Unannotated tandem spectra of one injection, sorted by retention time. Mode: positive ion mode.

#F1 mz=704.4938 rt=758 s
strong (>30%): 101.098 175.134 322.201 331.207 371.243 409.267 438.289 447.288 467.309 496.319 621.421 679.476 680.460 698.466

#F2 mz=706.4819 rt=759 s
strong (>30%): 706.482
medium (5-30%): 117.093 186.122 380.242 389.253 400.254 409.766 438.790 447.286 467.807 496.325 525.348 574.375 621.420

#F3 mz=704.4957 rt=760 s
strong (>30%): 117.091 157.103 186.123 291.235 380.746 389.248 409.270 438.283 449.308 467.308 496.326 505.335 563.379 679.466

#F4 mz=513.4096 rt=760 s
strong (>30%): 513.413
medium (5-30%): 215.138 256.261 257.264 274.272 283.262 284.267 467.204
weak (<5%): 115.964 136.061 213.091 258.275 285.305 300.131

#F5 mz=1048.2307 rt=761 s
strong (>30%): 1048.229
medium (5-30%): 87.044 186.116 273.188 302.208 319.846 327.293 331.205 332.228 363.211 485.379 564.380 680.453 737.483

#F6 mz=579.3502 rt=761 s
strong (>30%): 579.350
medium (5-30%): 117.961 171.058 198.998 203.144 301.138 327.276 365.119 493.360 494.018 534.323 541.376 576.357 576.414

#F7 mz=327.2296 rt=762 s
strong (>30%): 327.229
medium (5-30%): 95.087 115.965 192.874 202.866 215.890 217.887 228.893 232.859 233.901 238.879 245.880 262.897 325.212

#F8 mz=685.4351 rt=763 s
strong (>30%): 685.433
medium (5-30%): 111.120 123.115 164.007 239.234 273.096 523.466 524.477 545.461 604.431 629.388 630.378 643.425 665.639

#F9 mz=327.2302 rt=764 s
strong (>30%): 327.228
medium (5-30%): 115.965 133.980 192.872 215.892 216.892 217.888 220.874 228.896 230.868 233.899 238.879 243.886 253.904

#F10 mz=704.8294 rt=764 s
strong (>30%): 117.091 186.127 380.247 380.747 389.247 409.270 438.289 447.292 467.303 497.330 505.337 525.349 525.853 679.456

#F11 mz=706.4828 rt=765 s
strong (>30%): 706.483
medium (5-30%): 409.266 447.293
weak (<5%): 186.123 233.175 313.195 351.223 409.770 438.286 438.788 467.806 496.331 505.337 679.466

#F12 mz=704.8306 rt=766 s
strong (>30%): 117.093 186.123 313.198 389.251 409.263 438.287 496.330 496.845 506.334 554.369 563.381 583.397 621.418 679.465

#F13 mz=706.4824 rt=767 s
strong (>30%): 706.481
medium (5-30%): 409.265 467.303
weak (<5%): 117.090 313.200 371.238 389.251 438.287 447.293 496.331 496.829 505.333 621.422 680.465

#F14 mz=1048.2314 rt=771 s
strong (>30%): 1048.229
medium (5-30%): 101.060 115.076 133.087 233.173 505.333 534.365 706.536 707.799 711.798 737.495 803.217 854.581 1041.034

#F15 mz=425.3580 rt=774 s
strong (>30%): 425.360
medium (5-30%): 143.002 170.993 174.827 174.993 183.050 191.002 199.028 259.119 291.085 341.206 375.015 395.227 423.197

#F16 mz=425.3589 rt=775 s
strong (>30%): 425.362
medium (5-30%): 131.002 142.997 155.042 158.970 172.992 173.017 177.000 185.010 189.011 199.037 313.205 359.224 423.354

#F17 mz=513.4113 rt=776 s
strong (>30%): 283.262 513.413
medium (5-30%): 90.980 118.985 130.156 135.124 228.235 246.248 256.262 257.280 284.279 327.241 338.200 347.205

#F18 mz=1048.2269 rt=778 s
strong (>30%): 1048.226
medium (5-30%): 157.143 159.137 175.128 186.119 215.165 291.220 371.256 389.238 601.332 706.125 803.235 938.975 1046.218

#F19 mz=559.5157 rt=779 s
strong (>30%): 557.441 559.517
medium (5-30%): 205.098 233.005 233.074 311.164 317.129 325.209 327.224 329.231 373.237 379.276 395.260 557.214

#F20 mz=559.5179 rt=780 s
strong (>30%): 557.434 559.514
medium (5-30%): 162.994 184.897 209.065 231.053 259.090 261.097 327.224 358.073 387.250 390.177 421.975 423.251

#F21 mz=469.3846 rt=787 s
strong (>30%): 469.385
medium (5-30%): 131.011 159.007 161.996 174.953 182.984 185.011 199.018 217.079 218.085 301.214 354.217 411.232 467.276

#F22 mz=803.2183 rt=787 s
strong (>30%): 803.217
medium (5-30%): 173.118 380.242 389.252 429.280 466.299 467.311 496.327 505.028 525.843 554.376 734.452 737.517 799.501

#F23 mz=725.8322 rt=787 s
strong (>30%): 725.831
medium (5-30%): 158.965 215.141 247.828 327.230 373.231 408.258 447.290 496.831 680.470 685.438 686.432 706.817 720.218

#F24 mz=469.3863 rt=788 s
strong (>30%): 469.388
medium (5-30%): 141.101 162.163 169.031 175.993 176.984 187.077 199.025 241.071 259.177 329.141 333.222 335.148 467.531

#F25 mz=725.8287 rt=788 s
strong (>30%): 725.828
medium (5-30%): 115.075 157.103 232.978 389.254 447.297 467.299 467.812 555.374 583.387 621.413 685.438 686.439 706.099

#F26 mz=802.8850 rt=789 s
strong (>30%): 802.884
medium (5-30%): 117.091 157.115 468.299 468.830 554.364 612.406 612.817 641.945 679.471 734.467 735.493 788.147 800.476

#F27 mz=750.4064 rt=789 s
strong (>30%): 709.380 710.381 711.379
medium (5-30%): 712.381
weak (<5%): 693.352 709.489 713.388 725.828

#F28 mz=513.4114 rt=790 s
strong (>30%): 513.409
medium (5-30%): 102.085 103.989 165.057 193.018 207.135 256.264 283.262 284.267 327.251 328.224 343.215 354.247 439.828

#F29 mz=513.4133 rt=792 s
strong (>30%): 256.261 513.411
medium (5-30%): 90.976 102.092 188.035 214.134 218.082 228.234 283.261 284.269 287.178 327.235 328.230 343.219

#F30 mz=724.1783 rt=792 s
strong (>30%): 351.233 389.260 409.273 409.773 438.283 447.293 467.307 495.323 496.335 496.830 563.383 679.449 685.431 686.437

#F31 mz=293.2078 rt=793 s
strong (>30%): 115.965 117.959
medium (5-30%): 98.963 116.970 119.956 121.104 127.977 133.976 161.104 163.114 208.867 210.121 247.967 250.109

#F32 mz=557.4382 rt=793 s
strong (>30%): 557.441
medium (5-30%): 113.128 198.995 210.046 287.169 319.054 355.183 357.198 385.070 403.086 472.344 522.390 534.076 554.334

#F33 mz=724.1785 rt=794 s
strong (>30%): 331.215 380.243 389.249 390.256 409.271 409.761 438.289 467.306 496.327 505.331 525.349 621.422 685.436 686.431

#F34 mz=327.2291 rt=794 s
strong (>30%): 327.229
medium (5-30%): 115.966 215.888 222.864 228.893 230.868 232.857 233.902 243.886 245.875 251.916 261.894 325.173 325.217

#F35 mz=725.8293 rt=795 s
strong (>30%): 725.831
medium (5-30%): 186.125 467.302 467.803 496.322 525.359 685.442
weak (<5%): 380.247 409.269 438.282 496.830 554.373 612.407 680.469

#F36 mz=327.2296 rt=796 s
strong (>30%): 327.229
medium (5-30%): 115.966 117.955 126.970 133.974 193.872 212.877 215.890 230.867 233.902 235.898 243.882 245.030 325.212

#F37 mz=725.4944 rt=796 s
strong (>30%): 725.493
medium (5-30%): 244.162 351.225 409.273 438.287 496.332 505.333 554.373 612.406 621.413 685.433
weak (<5%): 447.292 622.433 687.429

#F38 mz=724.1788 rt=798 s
strong (>30%): 215.140 233.173 331.207 409.266 438.285 438.788 447.290 467.311 467.816 505.331 525.350 525.853 621.417 686.436

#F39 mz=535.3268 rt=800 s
strong (>30%): 535.327
medium (5-30%): 111.009 155.064 192.014 199.064 205.138 214.079 236.985 301.213 327.114 329.244 365.267 365.792 532.381

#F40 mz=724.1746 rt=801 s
strong (>30%): 117.092 175.132 186.124 389.250 409.768 439.287 447.287 467.307 496.334 505.335 525.351 621.416 679.459 685.432

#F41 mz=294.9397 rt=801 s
strong (>30%): 115.964 117.959
medium (5-30%): 98.985 99.954 119.957 123.116 135.969 139.987 213.942 223.207 229.957 238.115 293.175 293.216

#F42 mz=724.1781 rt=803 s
strong (>30%): 351.228 373.233 389.253 408.265 409.268 438.285 447.293 467.304 496.332 496.825 505.336 525.349 554.869 685.434

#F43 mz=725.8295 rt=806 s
strong (>30%): 725.830
medium (5-30%): 438.289
weak (<5%): 117.093 313.198 380.244 389.251 409.774 447.291 467.304 496.324 496.821 505.333 525.853 685.435

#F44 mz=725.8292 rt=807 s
strong (>30%): 725.831
medium (5-30%): 438.287 685.434
weak (<5%): 186.123 380.237 389.253 447.294 467.808 496.327 496.832 505.337 525.354 554.370 679.466

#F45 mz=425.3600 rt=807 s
strong (>30%): 425.358
medium (5-30%): 142.024 170.995 173.013 183.048 184.986 189.008 195.067 209.059 333.327 343.227 359.206 377.218 423.136

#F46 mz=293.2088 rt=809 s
strong (>30%): 115.964 117.960
medium (5-30%): 76.935 106.066 131.090 133.975 135.969 158.966 163.109 182.070 229.954 237.110 291.300 293.209

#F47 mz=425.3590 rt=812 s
strong (>30%): 425.360
medium (5-30%): 80.949 145.019 151.007 157.013 158.994 172.998 173.017 174.990 199.025 200.994 215.060 217.038 341.193

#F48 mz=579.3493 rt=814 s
strong (>30%): 579.349
medium (5-30%): 175.006 184.212 197.126 208.953 233.054 238.158 255.063 281.073 315.147 327.224 351.201 373.232 413.298

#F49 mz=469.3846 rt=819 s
strong (>30%): 469.385
medium (5-30%): 170.993 177.990 186.018 301.215 319.015 337.155 355.258 380.171 386.202 406.021 422.331 466.534 467.264

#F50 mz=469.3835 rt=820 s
strong (>30%): 469.384
medium (5-30%): 140.064 140.995 185.014 193.128 249.119 275.100 287.178 301.219 310.187 337.133 339.189 357.197 466.530

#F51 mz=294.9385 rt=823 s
strong (>30%): 115.965 117.960
medium (5-30%): 98.961 119.955 133.975 135.972 158.967 211.947 229.954 232.969 239.098 247.969 266.083 275.150

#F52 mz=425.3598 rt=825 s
strong (>30%): 425.360
medium (5-30%): 102.060 105.915 121.106 158.994 170.996 172.993 174.990 185.010 188.011 203.022 267.092 359.209 377.280

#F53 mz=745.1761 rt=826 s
strong (>30%): 583.390 745.183
medium (5-30%): 166.013 315.184 322.207 374.238 436.213 437.268 458.796 467.314 496.318 670.437 709.456 725.816

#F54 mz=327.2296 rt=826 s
strong (>30%): 327.229
medium (5-30%): 126.966 192.873 220.872 228.895 230.866 232.859 233.898 238.881 243.879 245.881 247.875 261.895 325.211

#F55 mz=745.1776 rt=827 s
strong (>30%): 745.177
medium (5-30%): 87.046 108.093 175.129 380.256 395.231 438.293 439.811 524.332 587.053 679.471 695.626 725.510 737.494

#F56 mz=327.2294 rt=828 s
strong (>30%): 327.229
medium (5-30%): 90.976 115.965 210.883 215.890 223.876 230.869 233.903 235.899 238.881 241.877 243.886 261.894 325.215

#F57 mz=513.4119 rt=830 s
strong (>30%): 513.411
medium (5-30%): 139.113 171.086 228.233 256.266 257.270 283.265 286.256 323.214 327.236 339.803 345.155 379.160 407.131

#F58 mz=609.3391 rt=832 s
strong (>30%): 609.339
medium (5-30%): 105.003 105.033 169.129 170.972 233.078 253.233 281.073 293.205 301.182 327.227 390.240 545.784 607.527

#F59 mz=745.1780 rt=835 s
strong (>30%): 745.176
medium (5-30%): 158.964 380.729 380.743 409.268 409.765 438.292 467.304 497.327 505.329 554.868 621.415
weak (<5%): 438.785 496.828

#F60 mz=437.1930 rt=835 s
strong (>30%): 437.193
medium (5-30%): 119.086 158.969 192.077 257.075 269.108 271.011 301.148 303.125 306.104 325.210 326.216 345.244 435.323

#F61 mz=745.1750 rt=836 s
strong (>30%): 745.179
medium (5-30%): 215.150 380.757 389.246 409.269 467.307 554.875 583.387
weak (<5%): 117.095 313.200 351.225 496.832 554.377 679.456

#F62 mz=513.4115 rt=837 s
strong (>30%): 256.262 283.263 513.411
medium (5-30%): 86.095 90.980 176.072 188.925 257.260 271.129 284.832 315.813 328.229 343.222 383.200

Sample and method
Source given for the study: environmental samples
Instrument: maXis
Preparation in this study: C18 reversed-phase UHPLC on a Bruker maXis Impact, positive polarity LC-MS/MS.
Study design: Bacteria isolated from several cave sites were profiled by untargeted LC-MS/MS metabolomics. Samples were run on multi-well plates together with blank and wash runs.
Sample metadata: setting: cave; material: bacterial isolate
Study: Cave Bacteria Metabolic Profiling
